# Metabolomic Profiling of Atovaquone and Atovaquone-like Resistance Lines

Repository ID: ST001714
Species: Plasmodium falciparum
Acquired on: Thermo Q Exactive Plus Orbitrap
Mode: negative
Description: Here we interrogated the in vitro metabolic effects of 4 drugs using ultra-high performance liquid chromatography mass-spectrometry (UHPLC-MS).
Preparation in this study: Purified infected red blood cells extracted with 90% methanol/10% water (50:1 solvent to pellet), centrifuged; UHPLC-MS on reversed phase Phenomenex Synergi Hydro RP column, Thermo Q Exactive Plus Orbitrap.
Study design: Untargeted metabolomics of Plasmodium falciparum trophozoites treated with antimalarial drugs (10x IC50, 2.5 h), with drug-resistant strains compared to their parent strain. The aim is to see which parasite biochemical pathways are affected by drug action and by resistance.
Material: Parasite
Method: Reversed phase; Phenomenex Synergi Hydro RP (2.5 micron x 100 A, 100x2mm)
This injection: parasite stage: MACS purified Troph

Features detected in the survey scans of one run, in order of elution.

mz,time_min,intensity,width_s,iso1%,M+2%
187.061,14.37,2.5e5,15,-,-
445.033,14.37,1.2e5,6,-,-
280.132,14.37,1.0e5,25,-,-
194.046,14.37,1.0e5,6,-,-
136.077,14.38,4.6e5,12,-,-
401.339,14.38,2.7e5,17,-,-
300.182,14.38,1.4e5,12,19,-
149.061,14.38,1.4e5,9,-,-
313.129,14.39,6.5e5,6,18,-
718.306,14.39,3.7e5,7,34,12
373.150,14.39,3.5e5,6,16,-
138.020,14.39,2.5e5,9,-,-
203.033,14.39,1.9e5,5,-,-
286.166,14.39,1.2e5,24,-,-
240.051,14.39,1.1e5,6,-,-
349.106,14.39,1.1e5,7,-,-
401.182,14.40,4.5e5,6,23,-
512.323,14.40,4.4e5,6,30,-
453.213,14.40,2.3e5,5,26,-
387.166,14.40,1.5e5,6,-,-
399.203,14.40,1.1e5,5,-,-
439.159,14.41,4.6e5,6,22,-
604.265,14.41,1.1e5,6,-,-
469.208,14.41,1.1e5,6,37,-
399.166,14.41,9.6e4,5,-,-
123.618,14.42,4.9e5,7,-,-
323.131,14.42,2.4e5,6,-,-
595.276,14.42,2.3e5,6,35,-
655.298,14.42,2.0e5,5,34,-
304.177,14.42,1.9e5,27,-,-
179.471,14.42,1.4e5,7,-,-
123.009,14.42,9.3e4,7,-,-
244.155,14.43,2.3e5,16,14,-
427.197,14.43,1.9e5,5,22,-
397.060,14.43,1.8e5,6,-,-
169.062,14.43,1.3e5,7,-,-
603.262,14.44,3.2e5,6,-,-
345.133,14.44,1.4e5,6,-,-
740.188,14.44,1.2e5,7,34,-
164.035,14.44,1.1e5,5,-,-
